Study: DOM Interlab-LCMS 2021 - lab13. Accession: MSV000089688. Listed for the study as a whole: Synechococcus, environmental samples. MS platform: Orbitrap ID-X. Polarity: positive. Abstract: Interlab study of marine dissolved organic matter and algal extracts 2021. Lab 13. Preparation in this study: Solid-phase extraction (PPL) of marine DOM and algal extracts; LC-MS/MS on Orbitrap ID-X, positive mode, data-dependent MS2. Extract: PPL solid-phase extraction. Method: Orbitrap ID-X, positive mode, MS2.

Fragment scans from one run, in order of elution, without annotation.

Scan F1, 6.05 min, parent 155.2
Product m/z,intensity
55.1,228
55.1,179
67.1,285
69.1,54
73.0,65
79.1,196
81.1,29
81.2,999
83.1,480
85.1,92
85.1,120
91.0,42
91.1,108
95.1,205
99.1,101
109.2,557
111.2,963
114.1,78
114.2,656
127.2,310
129.2,339
132.1,20
137.2,290
155.1,29
155.2,823

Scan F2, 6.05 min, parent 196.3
Product m/z,intensity
73.0,99
79.1,44
81.2,164
91.0,66
93.2,43
106.2,68
108.2,46
109.2,154
111.2,77
114.1,305
132.1,50
136.2,35
136.2,46
137.2,307
140.2,36
154.2,999
155.1,20
155.2,273
178.3,51
178.3,77
182.2,64
196.3,421
196.3,212
196.3,138
196.4,54

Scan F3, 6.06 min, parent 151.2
Product m/z,intensity
53.1,48
55.1,133
67.1,157
78.1,29
79.1,220
81.1,773
81.2,244
85.1,18
87.1,80
89.1,46
91.1,81
93.2,45
95.1,521
95.2,161
100.1,22
103.2,52
105.2,323
106.1,25
109.2,354
114.1,36
123.2,399
128.1,48
133.2,121
146.8,20
146.8,17
151.2,999
151.3,87

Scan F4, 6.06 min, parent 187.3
Product m/z,intensity
67.1,43
79.1,62
81.2,467
85.1,23
91.1,36
93.2,31
109.2,852
111.2,63
119.2,28
127.2,52
137.2,999
155.2,38
169.3,20
173.3,29

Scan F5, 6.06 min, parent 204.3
Product m/z,intensity
81.2,71
82.2,91
105.2,59
109.2,165
110.2,320
117.2,57
137.2,304
138.2,999
145.2,135
147.2,64
156.2,78
163.2,23
164.2,52
170.3,100
174.3,67
175.3,56
188.3,195

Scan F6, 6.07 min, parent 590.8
Product m/z,intensity
95.1,60
109.2,70
111.2,63
141.2,78
146.9,68
155.2,64
167.2,76
173.5,81
187.3,59
191.3,81
217.3,61
225.3,62
245.4,59
491.6,85
505.6,63
523.7,67
523.7,92
536.0,64
537.7,88
538.7,68
555.7,92
572.8,63
573.7,78
573.8,72
590.8,101
590.8,167
590.9,80
591.0,999

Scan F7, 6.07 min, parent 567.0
Product m/z,intensity
96.2,24
114.2,88
173.5,27
209.4,110
210.4,15
226.4,38
227.4,15
228.4,49
321.6,11
322.6,102
323.6,23
339.6,35
340.6,14
341.6,35
434.8,11
435.8,120
436.8,46
452.8,14
453.8,36
454.8,14
549.0,282
550.0,144
567.0,999

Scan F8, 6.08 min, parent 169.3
Product m/z,intensity
55.1,50
67.1,57
71.1,179
79.1,74
81.2,392
83.1,49
85.1,165
95.1,79
95.2,52
99.1,243
109.2,526
123.2,160
127.2,999
137.2,186
141.2,238
151.2,227
169.3,710

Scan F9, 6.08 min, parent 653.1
Product m/z,intensity
86.2,50
87.1,168
88.1,32
89.1,999
90.2,165
116.2,31
131.2,68
133.2,848
134.2,188
173.5,147
173.5,52
175.3,35
177.3,290
178.3,109
221.4,70
259.5,63
303.9,21
505.6,29
548.9,24
559.7,26
592.9,38
619.8,76
621.5,21
636.9,23
637.0,707
638.0,200

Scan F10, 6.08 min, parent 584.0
Product m/z,intensity
114.2,43
173.5,37
173.5,85
209.4,64
228.4,24
259.5,24
322.6,60
339.6,27
435.8,86
453.6,20
453.8,21
471.6,27
471.6,26
485.7,26
489.6,24
503.7,22
503.7,23
531.7,34
549.0,266
549.7,36
549.7,41
550.0,127
566.9,26
567.0,999
568.0,472
583.9,35

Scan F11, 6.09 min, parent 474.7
Product m/z,intensity
89.1,62
103.1,444
103.2,76
117.2,999
147.2,62
161.2,136
173.5,82
246.2,31
361.5,46
373.2,45
379.5,47
393.5,47
393.5,52
407.5,49
407.5,67
421.6,71
425.6,49
439.6,74
439.6,106
440.6,60
457.7,88
474.7,56
474.7,204
474.8,23

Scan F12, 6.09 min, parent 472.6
Product m/z,intensity
331.4,284
359.5,283
377.5,410
387.5,252
387.5,230
391.5,426
405.5,419
409.6,318
419.5,502
419.6,438
423.5,339
437.6,999
437.6,580
438.6,252
455.6,545
455.6,222
472.7,266
472.7,174
472.7,201

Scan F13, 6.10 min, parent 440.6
Product m/z,intensity
327.4,254
345.4,236
345.5,345
359.5,229
359.5,379
373.5,160
373.5,350
377.5,276
387.5,487
391.5,229
405.5,471
405.6,999
423.5,420
423.6,668
424.6,268
440.6,277
440.6,677
440.7,430

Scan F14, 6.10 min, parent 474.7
Product m/z,intensity
103.1,443
117.2,999
161.2,133
361.5,96
375.5,61
379.5,80
389.5,41
389.5,80
393.5,85
403.5,66
407.5,68
407.5,107
411.6,67
421.6,206
421.6,61
425.6,77
439.6,109
439.6,194
457.6,106
457.7,86
474.7,91
474.7,270

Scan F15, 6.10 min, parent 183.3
Product m/z,intensity
55.1,67
67.1,116
69.1,29
73.0,23
79.1,155
81.1,37
81.2,323
85.1,48
95.1,210
95.2,190
105.2,169
109.2,568
109.2,132
114.1,167
119.1,50
119.2,70
123.2,64
123.2,591
123.2,74
132.1,36
133.2,86
137.2,161
142.1,24
151.2,30
151.2,999
165.3,148
183.2,30
183.3,165

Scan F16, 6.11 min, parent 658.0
Product m/z,intensity
80.1,28
80.6,35
86.2,155
87.6,35
97.5,30
102.4,34
103.1,32
127.2,34
146.3,76
146.8,41
146.9,51
146.9,35
151.1,32
167.2,40
173.5,49
231.3,30
238.5,36
242.3,36
244.1,33
259.5,163
365.5,33
477.6,32
547.7,37
558.8,42
596.8,34
623.8,56
657.9,180
658.0,999

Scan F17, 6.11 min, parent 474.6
Product m/z,intensity
103.1,495
117.2,999
301.4,128
343.5,127
361.4,126
361.5,223
375.5,167
393.5,154
393.5,178
407.5,133
407.5,219
411.5,151
411.6,127
421.6,378
425.6,177
439.6,262
439.6,463
457.6,204
457.7,82
474.7,90
474.7,171
474.7,261

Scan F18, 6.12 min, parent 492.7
Product m/z,intensity
109.2,136
127.2,162
141.2,158
146.9,110
146.9,122
171.2,138
247.3,138
393.5,150
407.5,187
415.6,191
425.6,145
433.6,135
439.6,280
443.6,185
460.6,225
461.6,385
461.7,214
474.6,132
474.7,183
474.7,222
475.6,153
475.6,476
475.7,320
476.7,95
492.7,495
492.7,721
492.7,999
492.8,180

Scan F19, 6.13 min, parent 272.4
Product m/z,intensity
90.1,109
109.2,129
111.2,999
121.2,103
137.2,123
139.2,115
163.2,27
165.3,165
167.3,619
181.2,28
191.3,118
209.3,169
219.3,115
237.3,215
255.4,389
272.4,113
272.4,322
272.5,276

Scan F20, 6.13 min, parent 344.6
Product m/z,intensity
62.1,47
81.2,60
84.2,49
101.1,47
102.2,999
103.2,28
119.2,27
123.2,178
128.2,46
184.4,28
249.4,34
277.4,27
309.4,56
327.4,31
344.5,29
344.5,85
344.6,230
344.6,640

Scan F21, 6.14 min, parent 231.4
Product m/z,intensity
55.1,236
69.1,54
69.1,464
79.1,215
83.2,210
97.2,176
106.1,77
107.2,999
111.2,395
129.2,209
135.2,579
139.2,48
143.2,511
150.1,101
163.2,310
195.3,226
222.4,681
231.3,71
231.3,270
231.4,222
231.4,201

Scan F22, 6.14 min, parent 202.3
Product m/z,intensity
93.2,64
107.2,208
109.2,134
114.2,244
121.2,156
131.2,75
132.0,21
138.2,89
139.2,111
146.8,24
146.9,25
149.2,248
166.3,61
167.3,999
185.3,235
187.3,75
202.3,59
202.3,62
202.4,121

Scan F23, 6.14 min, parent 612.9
Product m/z,intensity
86.2,29
110.2,29
124.2,139
125.2,146
142.2,223
173.5,21
184.3,999
185.3,96
216.3,80
577.8,31
612.9,52

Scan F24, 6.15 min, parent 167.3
Product m/z,intensity
55.1,911
55.1,227
57.0,52
69.1,38
79.1,292
81.2,146
83.2,305
85.0,598
85.1,22
91.1,259
93.2,380
95.1,257
103.1,153
107.2,773
109.2,752
111.1,35
111.2,558
121.1,60
121.2,281
126.1,37
131.2,213
135.2,50
139.2,788
149.2,509
167.2,180
167.3,999

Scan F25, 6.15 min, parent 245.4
Product m/z,intensity
83.2,498
85.0,206
107.2,999
111.2,267
111.2,298
119.2,85
125.2,233
127.2,138
129.2,553
135.2,741
139.2,321
141.2,222
143.2,205
144.1,108
153.2,238
155.2,205
157.2,342
163.2,737
167.3,308
181.3,532
189.2,89
195.3,635
199.3,527
213.3,722

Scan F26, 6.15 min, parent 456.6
Product m/z,intensity
343.5,311
357.5,226
361.5,374
375.5,361
389.5,88
389.5,302
393.5,295
403.5,541
403.6,232
407.5,138
407.5,300
421.5,233
421.6,999
421.6,319
422.6,231
439.6,213
439.6,585
456.6,830
456.7,158

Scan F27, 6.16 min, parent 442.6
Product m/z,intensity
173.5,213
329.4,296
347.5,391
361.5,487
365.5,212
375.5,381
379.5,424
389.5,464
389.5,422
393.5,426
407.5,102
407.5,999
407.6,618
408.5,239
425.6,787
425.6,342
442.6,434
442.7,155

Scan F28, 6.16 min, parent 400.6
Product m/z,intensity
127.2,70
156.2,64
305.4,240
319.4,210
319.5,137
323.4,154
333.4,167
337.5,219
347.5,187
347.5,202
351.5,215
365.5,425
365.5,284
383.5,407
383.5,157
400.6,999
400.6,140
400.6,220

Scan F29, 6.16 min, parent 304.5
Product m/z,intensity
82.1,117
105.1,72
108.2,31
119.2,25
150.2,66
182.3,999
183.3,33
304.5,755

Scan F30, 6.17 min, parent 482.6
Product m/z,intensity
173.5,343
387.5,266
401.6,370
419.6,266
419.6,281
429.6,476
433.5,360
433.6,266
447.6,548
447.6,999
448.6,300
464.6,315
464.7,264
465.6,365
465.6,733
466.6,249
482.6,301
482.7,862
482.7,384
482.8,139
